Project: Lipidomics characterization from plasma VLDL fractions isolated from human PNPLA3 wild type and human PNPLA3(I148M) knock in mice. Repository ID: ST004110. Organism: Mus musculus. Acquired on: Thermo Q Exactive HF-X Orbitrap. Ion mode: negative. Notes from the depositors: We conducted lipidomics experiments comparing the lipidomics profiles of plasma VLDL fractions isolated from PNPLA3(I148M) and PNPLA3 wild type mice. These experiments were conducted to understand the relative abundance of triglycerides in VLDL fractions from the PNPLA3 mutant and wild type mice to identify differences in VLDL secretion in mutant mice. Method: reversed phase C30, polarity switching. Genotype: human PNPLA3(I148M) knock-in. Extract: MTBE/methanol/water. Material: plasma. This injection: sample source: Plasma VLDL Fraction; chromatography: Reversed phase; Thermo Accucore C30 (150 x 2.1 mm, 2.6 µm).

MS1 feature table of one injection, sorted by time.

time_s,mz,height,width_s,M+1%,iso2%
1462,586.9038,8.4e4,10,-,-
1463,248.9972,3.2e5,38,-,-
1463,250.1597,1.0e5,14,-,-
1463,258.1213,9.5e4,23,-,-
1463,522.9108,8.8e4,5,-,-
1463,570.5167,8.2e4,10,-,-
1464,315.0822,1.0e5,8,-,-
1464,458.8950,9.2e4,27,-,-
1464,371.1686,8.5e4,17,-,-
1464,361.1483,7.6e4,6,-,-
1465,346.8720,1.9e5,11,-,-
1465,331.1127,1.2e5,10,-,-
1465,402.9849,1.1e5,10,-,-
1465,713.6221,1.0e5,15,-,-
1465,375.1638,8.2e4,7,-,-
1466,852.9641,1.1e5,4,-,-
1466,542.4862,9.8e4,14,-,-
1467,249.0231,1.2e5,9,-,-
1467,578.8696,9.0e4,16,-,-
1467,399.9601,8.0e4,19,-,-
1467,279.1211,7.5e4,5,-,-
1468,248.9492,2.9e5,14,-,-
1468,507.2076,1.8e5,51,-,-
1468,262.1236,9.4e4,27,-,-
1468,384.0836,9.3e4,24,-,-
1469,304.1267,8.5e4,10,-,-
1469,702.5888,8.4e4,9,-,-
1469,243.1027,8.3e4,14,-,-
1470,224.8396,1.8e5,46,-,-
1470,625.5770,9.5e4,47,-,-
1470,444.9730,7.4e4,9,-,-
1470,798.6070,1.3e5,76,-,-
1470,250.9643,9.8e4,47,-,-
1470,421.9430,8.0e4,7,-,-
1471,736.5854,1.1e5,23,-,-
1471,202.9179,1.0e5,12,-,-
1471,439.8888,8.1e4,21,-,-
1471,427.1565,7.9e4,10,-,-
1472,490.9630,9.5e4,8,-,-
1472,344.0908,9.3e4,4,-,-
1473,229.0507,1.2e5,24,-,-
1473,586.8382,9.3e4,11,-,-
1473,485.1618,8.7e4,13,-,-
1473,835.8124,7.6e4,10,-,-
1474,241.0946,1.2e5,25,-,-
1474,514.4544,1.0e5,63,-,-
1474,262.9894,8.8e4,15,-,-
1475,249.1497,9.8e4,10,-,-
1475,565.5568,9.4e4,32,-,-
1475,492.8566,7.7e4,6,-,-
1476,454.4353,1.0e5,18,-,-
1476,253.0890,9.8e4,17,-,-
1476,514.9212,9.7e4,11,-,-
1477,229.1079,8.1e4,28,-,-
1477,248.8266,1.1e5,9,-,-
1477,606.8488,1.0e5,7,-,-
1478,375.1641,1.0e5,18,-,-
1479,304.1267,1.1e5,10,-,-
1479,456.8979,1.0e5,17,-,-
1479,327.0926,9.2e4,10,-,-
1479,276.1036,8.8e4,13,-,-
1480,414.1248,1.4e5,66,-,-
1480,724.6895,9.7e4,17,-,-
1480,863.8422,9.5e4,7,-,-
1480,333.9384,9.1e4,14,-,-
1480,737.5822,8.7e4,13,-,-
1480,361.1482,7.3e4,8,-,-
1480,807.7815,7.0e4,8,-,-
1481,751.7180,1.6e5,42,-,-
1481,247.0940,1.2e5,18,-,-
1481,221.1543,1.0e5,5,-,-
1481,625.5770,1.0e5,10,-,-
1481,246.1212,9.1e4,6,-,-
1481,656.9480,8.3e4,6,-,-
1482,248.9430,3.3e5,21,-,-
1482,838.9487,1.6e5,66,-,-
1482,236.9298,1.1e5,15,-,-
1482,248.7302,1.1e5,37,-,-
1482,570.8898,1.0e5,22,-,-
1482,482.4665,7.0e4,10,-,-
1483,702.5887,1.3e5,10,-,-
1483,426.9513,1.1e5,62,-,-
1483,486.4234,1.1e5,27,-,-
1483,264.9344,9.5e4,10,-,-
1484,229.0503,1.4e5,10,-,-
1484,230.0413,1.2e5,45,-,-
1484,315.0820,1.1e5,14,-,-
1484,542.4862,9.7e4,17,-,-
1484,213.0990,9.2e4,7,-,-
1484,255.1098,7.7e4,19,-,-
1484,244.1067,9.4e4,49,-,-
1484,315.1426,8.8e4,26,-,-
1484,300.9759,7.8e4,11,-,-
1485,262.0750,2.6e5,8,-,-
1485,262.9895,1.0e5,31,-,-
1485,243.1027,9.3e4,12,-,-
1485,286.1158,8.7e4,5,-,-
1487,292.0902,1.3e5,28,-,-
1487,494.9707,7.9e4,10,-,-
1488,224.8411,1.6e5,16,-,-
1488,250.1599,9.7e4,11,-,-
1488,556.8712,9.3e4,36,-,-
1488,399.1503,8.0e4,9,-,-
1489,249.0039,3.3e5,17,-,-
1489,248.9495,2.8e5,12,-,-
1489,247.7952,9.7e4,13,-,-
1489,399.9599,9.0e4,16,-,-
1490,852.9640,8.8e4,23,-,-
1490,365.1348,7.0e4,11,-,-
1491,710.6514,1.1e5,18,-,-
1491,702.5870,9.9e4,9,-,-
1491,384.0833,9.0e4,11,-,-
1491,557.5035,8.9e4,14,-,-
1491,304.1267,6.9e4,4,-,-
1492,713.6213,1.2e5,29,-,-
1492,719.5866,1.0e5,10,-,-
1492,255.1099,1.0e5,10,-,-
1492,286.1161,1.0e5,6,-,-
1493,511.4737,1.0e5,30,-,-
1493,427.1565,7.8e4,7,-,-
1493,539.5059,7.8e4,13,-,-
1493,454.4356,7.5e4,8,-,-
1494,440.4195,9.9e4,10,-,-
1494,763.6052,9.2e4,10,-,-
1494,253.0890,8.1e4,6,-,-
1495,597.5456,1.4e5,66,-,-
1496,249.0230,1.2e5,8,-,-
1496,315.0823,1.1e5,14,-,-
1496,385.9391,1.1e5,31,-,-
1496,807.7800,9.1e4,6,-,-
1497,466.9448,7.7e4,4,-,-
1498,793.6301,1.1e5,63,-,-
1498,372.1268,7.2e4,6,-,-
1498,813.5989,3.0e5,129,-,-
1498,779.7496,1.2e5,61,-,-
1499,248.9421,3.2e5,18,-,-
1499,344.0906,1.1e5,18,-,-
1499,625.5770,9.6e4,21,-,-
1499,570.5168,7.2e4,8,-,-
1500,249.0094,1.9e5,9,-,-
1500,331.1128,1.1e5,10,-,-
1500,606.8488,9.7e4,14,-,-
1500,225.8970,9.6e4,13,-,-
1500,736.5862,8.7e4,6,-,-
1501,248.9972,3.1e5,18,-,-
1501,241.0945,1.1e5,18,-,-
1501,314.1089,1.0e5,31,-,-
1501,402.9844,7.2e4,4,-,-
1502,724.6901,9.7e4,22,-,-
1502,301.5250,8.7e4,20,-,-
1502,494.9708,8.4e4,5,-,-
1502,426.9852,6.9e4,7,-,-
1503,544.9668,1.0e5,32,-,-
1503,248.8274,9.3e4,5,-,-
1503,468.4509,9.2e4,33,-,-
1503,361.1483,9.2e4,15,-,-
1503,245.9890,7.9e4,7,-,-
1503,578.8693,7.1e4,6,-,-
1504,500.9065,1.2e5,85,-,-
1504,719.5868,9.1e4,18,-,-
1505,484.9553,1.2e5,16,-,-
1505,551.5414,7.6e4,7,-,-
1505,455.4113,1.1e5,59,-,-
1505,236.1056,1.1e5,32,-,-
1505,428.1015,1.1e5,23,-,-
1505,482.4665,1.0e5,9,-,-
1505,458.8948,9.5e4,16,-,-
1506,399.9600,8.3e4,18,-,-
1506,323.0362,8.1e4,5,-,-
1506,565.5572,8.0e4,18,-,-
1507,756.9454,1.4e5,34,-,-
1507,375.1640,1.0e5,12,-,-
1507,358.0878,7.1e4,8,-,-
1508,798.6073,1.6e5,30,-,-
1508,294.1794,1.1e5,39,-,-
1508,231.0484,1.0e5,15,-,-
1508,852.9644,9.3e4,18,-,-
1508,472.9358,8.4e4,19,-,-
1508,586.8381,8.3e4,24,-,-
1508,229.1080,7.0e4,10,-,-
1509,224.8363,1.9e5,8,-,-
1509,264.9343,1.2e5,9,-,-
1509,467.9481,1.2e5,21,-,-
1509,540.8580,1.1e5,30,-,-
1509,426.9514,1.1e5,17,-,-
1509,457.1668,8.3e4,5,-,-
1509,529.4726,7.9e4,18,-,-
1510,743.5956,1.4e5,89,-,-
1510,751.7180,1.2e5,24,-,-
1510,219.0984,1.1e5,17,-,-
1510,247.0941,1.1e5,19,-,-
1511,300.0816,1.2e5,10,-,-
1511,454.4355,7.6e4,11,-,-
1512,514.9214,1.0e5,25,-,-
1512,620.8646,8.8e4,12,-,-
1512,456.8978,8.6e4,9,-,-
1512,535.9350,7.1e4,5,-,-
1513,224.8401,1.9e5,4,-,-
1513,556.8720,7.4e4,11,-,-
1514,262.0750,2.7e5,11,-,-
1514,346.8722,1.6e5,29,-,-
1514,313.0466,1.2e5,41,-,-
1514,243.0603,1.0e5,40,-,-
1514,696.6588,8.1e4,7,-,-
1514,920.9536,7.9e4,5,-,-
1514,276.1039,7.4e4,7,-,-
1515,511.4738,9.6e4,4,-,-
1515,594.9635,9.5e4,10,-,-
1515,385.1343,8.1e4,11,-,-
1516,249.0054,2.9e5,10,-,-
1517,248.9450,2.2e5,13,-,-
1518,224.8368,1.5e5,5,-,-
1518,414.1248,1.2e5,16,-,-
1518,570.8901,1.1e5,28,-,-
1519,278.1108,1.6e5,12,-,-
1519,219.1095,1.1e5,11,-,-
1519,313.1137,8.9e4,6,-,-
1519,229.1308,8.7e4,8,-,-
1519,361.1482,8.3e4,15,-,-
1519,253.0889,1.9e5,10,-,-
1519,275.1367,1.2e5,6,-,-
1519,413.1413,1.1e5,7,-,-
1519,246.1211,1.0e5,5,-,-
1519,425.1411,1.0e5,12,-,-
1519,230.0413,9.3e4,16,-,-
1519,510.8821,8.5e4,7,-,-
1519,216.1123,7.3e4,7,-,-
1520,397.1458,2.2e5,6,-,-
1520,411.1616,2.0e5,9,-,-
1520,356.1195,1.9e5,5,-,-
1520,344.1192,1.8e5,7,-,-
1520,229.9158,1.7e5,11,-,-
1520,311.0976,1.6e5,7,-,-
1520,385.1468,1.3e5,9,-,-
1520,792.8606,1.3e5,5,-,-
1520,435.8943,1.2e5,11,-,-
1520,255.1098,1.2e5,10,-,-
1520,288.1315,1.1e5,5,-,-
1521,375.1640,3.3e5,6,-,-
1521,656.8863,2.9e5,7,-,-
1521,299.1476,2.4e5,8,-,-
1521,347.1686,2.3e5,6,-,-
1521,439.8889,2.3e5,6,-,-
1521,272.1370,2.1e5,10,-,-
1521,724.8739,1.9e5,6,-,-
1521,333.1533,1.6e5,7,-,-
1521,295.0161,1.5e5,7,-,-
1521,258.1211,1.5e5,6,-,-
1521,468.8973,1.5e5,7,-,-
1521,386.1797,1.4e5,8,-,-
1521,315.1425,1.4e5,8,-,-
1521,287.1477,1.3e5,7,-,-
1521,370.1847,1.3e5,4,-,-
1521,304.1268,1.3e5,9,-,-
1521,301.1633,1.1e5,7,-,-
1521,381.1509,1.1e5,11,-,-
1521,498.9166,1.1e5,5,-,-
1521,276.1313,1.1e5,8,-,-
1521,213.0991,9.7e4,22,-,-
1521,311.1478,9.6e4,8,-,-
1521,285.9675,9.0e4,4,-,-
1521,328.9041,8.8e4,6,-,-
1521,860.8480,8.7e4,4,-,-
1521,270.1209,8.1e4,5,-,-
1521,525.2046,8.0e4,5,-,-
1521,242.1258,7.8e4,6,-,-
1521,355.1371,7.6e4,10,-,-
1522,415.1567,3.1e5,8,-,-
1522,446.9064,2.5e5,6,-,-
1522,264.9345,2.4e5,7,-,-
1522,371.1687,2.0e5,8,-,-
1522,332.9222,1.9e5,6,-,-
1522,369.1532,1.8e5,6,-,-
1522,439.1563,1.7e5,7,-,-
1522,400.9096,1.7e5,5,-,-
1522,427.2065,1.4e5,8,-,-
1522,507.8766,1.4e5,9,-,-
1522,345.1534,1.3e5,7,-,-
1522,536.8848,1.2e5,6,-,-
1522,318.1421,1.2e5,7,-,-
1522,325.1635,1.2e5,6,-,-
1522,373.1846,1.2e5,8,-,-
1522,339.1793,1.2e5,5,-,-
1522,385.9392,1.1e5,4,-,-
1522,566.9031,1.0e5,6,-,-
1522,443.2020,1.0e5,5,-,-
1522,345.1032,9.8e4,7,-,-
1522,357.1899,9.3e4,5,-,-
1522,355.1741,9.3e4,8,-,-
1522,430.9916,9.1e4,4,-,-
1522,334.8978,8.9e4,7,-,-
1522,343.9950,8.2e4,4,-,-
1522,268.9077,8.1e4,6,-,-
1522,349.8754,7.8e4,18,-,-
1522,650.8687,7.7e4,4,-,-
1522,634.8910,7.5e4,4,-,-
1523,443.1513,3.0e5,10,-,-
1523,430.9287,2.1e5,6,-,-
1523,341.1582,2.0e5,9,-,-
1523,296.1353,1.9e5,5,-,-
1523,385.1844,1.8e5,5,-,-
1523,327.1428,1.8e5,6,-,-
1523,429.1724,1.7e5,8,-,-
1523,514.8934,1.5e5,5,-,-
1523,457.2172,1.4e5,6,-,-
1523,441.1721,1.4e5,8,-,-
1523,401.1793,1.3e5,4,-,-
1523,379.1507,1.3e5,9,-,-
1523,266.9104,1.2e5,11,-,-
1523,439.2063,1.2e5,4,-,-
1523,475.8090,1.1e5,4,-,-
1523,363.0039,1.1e5,4,-,-
1523,383.1685,1.1e5,7,-,-
1523,411.2117,1.1e5,5,-,-
1523,401.1414,1.0e5,11,-,-
1523,373.1480,9.5e4,9,-,-
1523,453.1716,9.1e4,4,-,-
1523,484.1781,8.9e4,4,-,-
1523,398.1795,8.1e4,5,-,-
1523,213.0490,8.0e4,4,-,-
1524,387.1640,1.7e5,8,-,-
1524,276.9732,1.5e5,4,-,-
1524,259.1051,1.3e5,11,-,-
1524,473.2121,1.0e5,5,-,-
1524,582.8811,9.4e4,9,-,-
1524,300.1316,9.0e4,9,-,-
1524,487.2278,8.5e4,5,-,-
1524,301.1528,7.9e4,5,-,-
1525,441.1359,1.3e5,10,-,-
1525,273.0846,1.2e5,8,-,-
1525,400.1954,9.9e4,5,-,-
1526,248.9445,1.9e5,37,-,-
1526,288.9366,1.8e5,7,-,-
1526,200.9191,1.3e5,48,-,-
1526,272.9594,1.2e5,10,-,-
1526,245.0892,1.0e5,8,-,-
1526,202.9179,1.0e5,24,-,-
1526,227.9003,8.4e4,9,-,-
1526,356.9246,7.8e4,7,-,-
1526,229.0506,7.0e4,6,-,-
1526,229.9372,3.3e5,4,-,-
1526,367.9070,3.0e5,10,-,-
1526,557.8340,2.8e5,7,-,-
1526,209.9264,2.7e5,4,-,-
1526,212.9106,2.7e5,9,-,-
1526,285.9089,2.1e5,4,-,-
1526,502.7806,1.8e5,6,-,-
1526,264.0303,1.5e5,6,-,-
1526,239.9029,1.2e5,4,-,-
1527,259.9362,2.0e5,7,-,-
1527,248.9973,1.4e5,18,-,-
1527,224.8400,9.1e4,19,-,-
1528,301.8890,1.4e5,9,-,-
1528,303.8869,1.0e5,12,-,-
1534,217.8652,3.3e5,5,-,-
1534,317.9655,1.8e5,4,-,-
1534,241.9464,1.4e5,7,-,-
1536,205.8393,8.0e4,4,-,-
1543,233.1256,1.2e5,25,-,-
1543,225.8971,3.4e5,3,-,-
1544,352.8542,3.2e5,4,-,-
1544,217.8652,1.3e5,8,-,-
1545,502.8602,8.0e4,15,-,-
1545,508.8764,7.9e4,28,-,-
1547,203.0600,1.4e5,26,18,-
1549,204.9566,7.6e4,25,-,-
1550,434.8723,8.6e4,16,-,-
1550,570.8474,7.6e4,22,-,-
1551,372.9018,1.8e5,40,-,-
1552,248.8983,2.4e5,6,-,-
1552,249.0021,1.1e5,20,-,-
1558,440.8894,1.4e5,32,-,-
1559,249.0488,2.5e5,13,-,-
1563,249.0060,1.1e5,19,-,-
1565,248.9052,2.0e5,7,-,-
1565,745.6116,7.3e4,25,-,-
1567,249.0438,2.6e5,24,-,-
1572,248.9415,1.2e5,37,-,-
1583,249.0074,1.1e5,8,-,-
1587,248.9973,8.1e4,13,-,-
1595,249.0022,8.2e4,7,-,-
1597,202.9179,1.4e5,77,-,-
1597,225.8971,1.0e5,6,-,-
1601,248.8975,1.8e5,6,-,-
1601,249.0062,1.0e5,5,-,-
1602,248.9494,7.1e4,11,-,-
1604,200.9191,1.7e5,86,-,-
1605,249.0021,8.5e4,5,-,-
1608,249.0493,1.8e5,6,-,-
1608,248.9407,9.1e4,5,-,-
1608,248.9973,9.0e4,13,-,-
1617,248.9019,2.8e5,16,-,-
1618,390.8710,2.8e5,5,-,-
1618,209.9265,2.3e5,6,-,-
1618,249.0415,1.9e5,15,-,-
1618,250.9813,1.9e5,4,-,-
1618,299.9193,1.8e5,5,-,-
1618,248.8501,1.3e5,4,-,-
1618,285.9091,1.2e5,4,-,-
1618,256.8812,7.8e4,9,-,-
